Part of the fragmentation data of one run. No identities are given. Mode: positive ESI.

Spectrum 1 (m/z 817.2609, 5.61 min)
59.062 33
179.105 102
184.072 256
219.173 245
220.175 21
235.174 56
470.223 77
564.341 35
632.329 28
688.378 29
730.534 999
744.456 57
754.537 30
759.576 30
782.482 36
800.520 240
800.574 39
804.560 40
805.543 54
807.556 21
808.554 21
817.256 470

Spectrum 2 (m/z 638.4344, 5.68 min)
88.111 177
223.049 26
271.211 27
279.112 35
335.176 38
453.116 57
509.182 188
565.241 127
565.274 23
621.307 999
638.429 859

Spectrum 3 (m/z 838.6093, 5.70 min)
184.072 102
780.553 999
838.604 285

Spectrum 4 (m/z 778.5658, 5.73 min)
146.981 90
573.486 193
595.469 722
719.463 999
776.050 52

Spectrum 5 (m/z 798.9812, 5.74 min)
149.021 247
167.037 24
184.074 559
391.283 999
478.342 20
496.342 322
497.338 93
548.321 87
616.486 92
697.278 98
740.506 76
740.560 25
756.540 102
757.582 103
778.563 52
780.525 52
780.578 78
781.570 52

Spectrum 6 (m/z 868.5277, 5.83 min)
184.072 85
780.555 120
781.554 999
808.570 32
809.451 107
809.585 27
810.583 159
868.529 883

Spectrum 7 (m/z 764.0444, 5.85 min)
184.072 999
185.076 65
186.079 21
444.219 26
542.489 93
543.494 30
579.527 31
619.464 89
623.496 48
666.478 180
667.492 36
703.576 724
704.509 29
704.579 657
705.581 738
706.583 147
725.557 743
726.565 188
733.533 31
734.040 132
743.460 105
762.116 21
764.049 555

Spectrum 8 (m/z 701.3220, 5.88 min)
184.075 999
415.333 112
502.323 61
550.404 32

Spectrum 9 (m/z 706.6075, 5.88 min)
125.000 24
184.073 999
185.076 330
186.077 271
187.081 39
688.575 36

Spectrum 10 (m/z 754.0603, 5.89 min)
184.073 403
542.468 22
542.492 79
621.489 97
622.484 26
666.486 171
667.496 44
703.568 814
704.581 109
725.557 999
726.567 152
727.565 22
745.483 124
754.064 191

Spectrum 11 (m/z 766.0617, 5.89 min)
146.980 29
184.073 346
542.494 120
561.493 27
583.475 90
625.516 75
645.487 149
666.482 235
667.492 73
703.573 597
704.563 27
704.589 34
707.466 98
707.518 25
725.555 999
726.563 243
727.550 28
727.580 30
746.482 20
766.064 127

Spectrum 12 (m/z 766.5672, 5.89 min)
146.981 61
184.072 672
185.075 56
542.492 173
543.493 75
561.481 136
583.465 303
625.515 260
645.483 133
646.491 88
666.488 304
667.479 203
668.481 54
703.576 835
704.579 625
705.578 33
707.460 604
708.567 37
725.558 999
726.559 916
727.555 93

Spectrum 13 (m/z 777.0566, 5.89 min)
184.074 169
542.493 138
543.494 36
645.484 148
666.491 181
705.577 26
725.556 999
726.567 142
756.536 39
756.577 39
762.555 47
769.487 143
770.454 31
774.023 24
774.581 24
777.047 256

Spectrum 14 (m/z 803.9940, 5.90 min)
146.980 66
184.073 815
185.076 50
219.171 21
524.309 22
599.508 176
620.467 28
621.486 784
744.461 24
744.548 31
745.478 999
745.557 151
746.577 21
778.528 32
779.536 29
780.551 25
782.569 648
783.569 818
784.574 254
785.571 21
801.534 21
801.981 38

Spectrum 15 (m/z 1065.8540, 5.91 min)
184.075 146
666.489 50
703.573 999
704.600 163
725.552 892
726.566 78
806.565 110
1065.844 253

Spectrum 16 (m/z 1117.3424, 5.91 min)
184.072 72
666.472 31
666.495 37
667.488 55
703.571 597
704.588 38
723.249 27
725.555 988
726.564 648
727.542 57
727.569 53
727.605 27
804.520 25
804.542 46
804.571 44
804.595 25
805.548 92
805.571 22
806.555 129
828.550 111
1113.790 22
1117.340 999

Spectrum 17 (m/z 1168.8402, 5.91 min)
184.071 26
645.484 24
666.471 53
666.507 28
703.576 253
704.573 65
725.558 608
726.557 400
727.537 20
727.561 91
728.511 29
745.464 29
769.483 36
778.552 36
778.569 19
782.566 55
782.595 22
783.585 34
804.561 194
805.524 28
805.563 157
806.562 209
807.553 19
820.624 24
828.550 329
829.566 200
830.574 58
1168.841 999

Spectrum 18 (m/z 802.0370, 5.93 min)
184.073 181
219.174 314
220.177 82
502.324 48
619.465 54
743.462 70
744.552 999
756.562 24
780.553 49
782.574 43
785.531 36
802.046 325

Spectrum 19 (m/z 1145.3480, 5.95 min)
184.073 92
595.465 24
595.494 44
703.576 222
704.581 134
719.477 49
725.557 313
726.551 105
726.581 34
727.559 65
728.526 124
729.530 40
744.555 144
745.564 30
756.555 939
757.549 156
766.539 38
778.535 999
779.539 195
780.548 57
782.565 63
782.592 35
783.578 51
804.550 289
805.554 203
806.588 26
828.569 31
829.547 34

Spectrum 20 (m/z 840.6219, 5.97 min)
184.073 102
782.570 999
840.615 319

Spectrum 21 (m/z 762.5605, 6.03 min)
184.073 457
185.076 80
186.075 24
579.485 43
621.485 999
703.475 91
704.583 93

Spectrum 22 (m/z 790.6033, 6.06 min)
184.072 151
369.351 428
404.387 181
732.552 999

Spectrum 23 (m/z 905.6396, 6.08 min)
341.305 33
342.308 29
627.534 192
628.538 999
888.569 214

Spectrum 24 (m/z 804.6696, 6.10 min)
184.074 999
413.255 61
414.274 89
599.491 50
621.489 285
745.478 358
780.557 57
783.584 58
784.578 105
804.662 78

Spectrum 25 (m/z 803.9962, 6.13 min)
184.073 999
185.075 120
599.485 24
621.467 51
621.493 47
663.541 73
745.473 213
779.542 37
782.562 435
782.602 56
783.577 675
784.576 236
784.617 25

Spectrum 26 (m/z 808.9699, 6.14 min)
86.097 33
125.000 79
184.073 999
185.075 498
186.077 269
805.999 122

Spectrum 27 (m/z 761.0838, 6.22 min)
124.999 40
184.073 999
185.076 371
186.077 208

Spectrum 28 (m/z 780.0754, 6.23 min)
146.981 28
184.072 392
185.075 47
575.494 39
575.517 22
597.487 276
721.468 378
758.566 684
759.572 999
760.572 528
761.575 27
778.072 24

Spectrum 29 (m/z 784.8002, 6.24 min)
86.097 22
124.999 57
184.072 999
185.075 549
186.077 287
497.343 24
782.075 123

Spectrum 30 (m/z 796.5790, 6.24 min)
162.955 10
184.073 128
502.334 12
575.506 6
737.442 29
737.471 27
759.555 20
784.578 35
793.586 5
796.581 999

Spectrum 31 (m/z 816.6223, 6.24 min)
184.073 133
758.570 999
782.568 39
783.581 34
816.616 316

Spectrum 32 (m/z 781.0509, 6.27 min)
86.098 22
146.981 147
184.073 425
185.076 30
465.234 32
575.502 188
576.504 170
597.486 702
598.488 721
621.484 70
721.479 768
722.482 999
745.481 75
758.571 578
759.572 201
760.577 258
761.581 154
762.587 50
779.069 50
781.051 56

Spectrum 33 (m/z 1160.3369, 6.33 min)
184.074 67
597.482 48
721.456 44
721.488 39
745.470 27
758.572 575
759.571 81
780.548 999
781.556 413
782.563 373
783.558 33
804.551 440
805.555 78
1160.338 733

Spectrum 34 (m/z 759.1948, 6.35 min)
86.097 25
124.999 59
184.072 999
185.075 317
497.343 20
757.150 97

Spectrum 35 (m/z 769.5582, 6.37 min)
146.982 36
184.073 567
185.075 52
564.516 47
586.492 170
597.490 96
600.503 173
628.521 47
710.483 223
721.477 102
758.570 999
759.583 183
767.081 44

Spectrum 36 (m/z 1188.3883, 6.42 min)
184.071 88
747.481 20
747.508 31
748.484 31
758.574 22
782.592 23
784.584 999
785.585 455
786.590 121
787.609 27
806.563 520
807.571 599
808.585 461
809.580 61
834.620 20

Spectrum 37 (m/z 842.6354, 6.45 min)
184.073 112
659.497 29
783.488 38
784.585 999
842.625 378

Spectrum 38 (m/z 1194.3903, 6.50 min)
184.071 116
772.583 96
784.539 55
784.583 999
785.587 700
786.565 72
786.608 170
792.586 85
794.569 102
794.593 46
795.581 63
796.582 117
797.575 50
797.607 113
806.563 307
807.569 244
808.583 391
809.587 161
810.607 60
810.638 71
811.600 70
814.573 57
819.566 57
820.581 52
830.562 50
831.565 47
832.595 57
834.628 50

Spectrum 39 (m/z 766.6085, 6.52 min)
125.000 29
184.073 711
339.290 101
480.344 36
526.329 78
581.541 59
625.519 999
764.128 65

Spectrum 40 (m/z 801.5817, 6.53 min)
184.073 156
185.077 19
186.077 15
219.173 103
590.581 12
635.504 19
636.510 9
647.508 9
660.558 26
742.556 11
743.578 197
747.493 25
759.503 29
760.490 12
771.495 14
772.580 67
772.612 16
773.573 12
773.609 13
784.586 233
785.571 10
785.607 36
794.539 27
794.573 70
795.567 26
796.585 200
797.594 28
801.591 999

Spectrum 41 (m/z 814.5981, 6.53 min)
184.073 83
185.075 8
186.078 8
609.525 7
631.506 30
754.589 11
755.495 140
758.571 201
796.586 16
797.577 5
797.605 6
810.600 15
814.604 999

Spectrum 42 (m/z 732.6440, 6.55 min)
124.999 34
184.072 999
185.075 291
714.599 87
730.274 49

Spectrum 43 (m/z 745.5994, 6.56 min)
184.072 183
185.075 32
186.079 8
237.218 7
255.233 9
551.533 8
552.541 44
573.486 11
602.519 7
604.523 18
697.486 21
728.596 5
734.568 177
735.562 21
735.591 15
737.581 7
743.228 6
745.590 999

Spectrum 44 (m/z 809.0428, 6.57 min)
124.999 28
184.073 999
185.076 83
807.008 23

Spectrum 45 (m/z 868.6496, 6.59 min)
184.072 102
810.600 999
868.649 354

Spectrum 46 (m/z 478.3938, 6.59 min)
88.112 716
167.997 20
443.267 144
478.393 999

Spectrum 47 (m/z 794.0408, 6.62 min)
124.999 22
146.981 22
184.073 999
185.077 80
589.521 46
605.544 28
611.503 173
734.566 34
735.494 200
735.568 419
736.572 56
760.584 177
782.576 26
785.599 23

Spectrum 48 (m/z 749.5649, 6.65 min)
266.284 29
267.286 22
279.269 36
280.271 27
364.262 445
365.265 349
385.275 776
386.278 999
508.287 44
509.286 79
607.508 33
608.511 502
731.522 74
747.148 31

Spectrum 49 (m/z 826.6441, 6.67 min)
184.072 185
685.569 30
685.590 25
760.583 30
766.595 153
768.591 999

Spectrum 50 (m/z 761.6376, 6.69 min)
86.097 46
124.999 106
184.072 999
184.857 78
184.962 51
185.074 412
496.338 43
497.343 57
505.346 26
578.522 36
759.163 264

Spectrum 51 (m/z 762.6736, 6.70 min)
86.097 31
124.999 74
184.072 999
185.075 595
186.077 372
497.342 32
498.344 29
760.160 161

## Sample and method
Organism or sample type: Mus musculus
Run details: treatment: high-fat diet; time: 16 weeks of age; strain: C57BL/6; material: plasma
Project: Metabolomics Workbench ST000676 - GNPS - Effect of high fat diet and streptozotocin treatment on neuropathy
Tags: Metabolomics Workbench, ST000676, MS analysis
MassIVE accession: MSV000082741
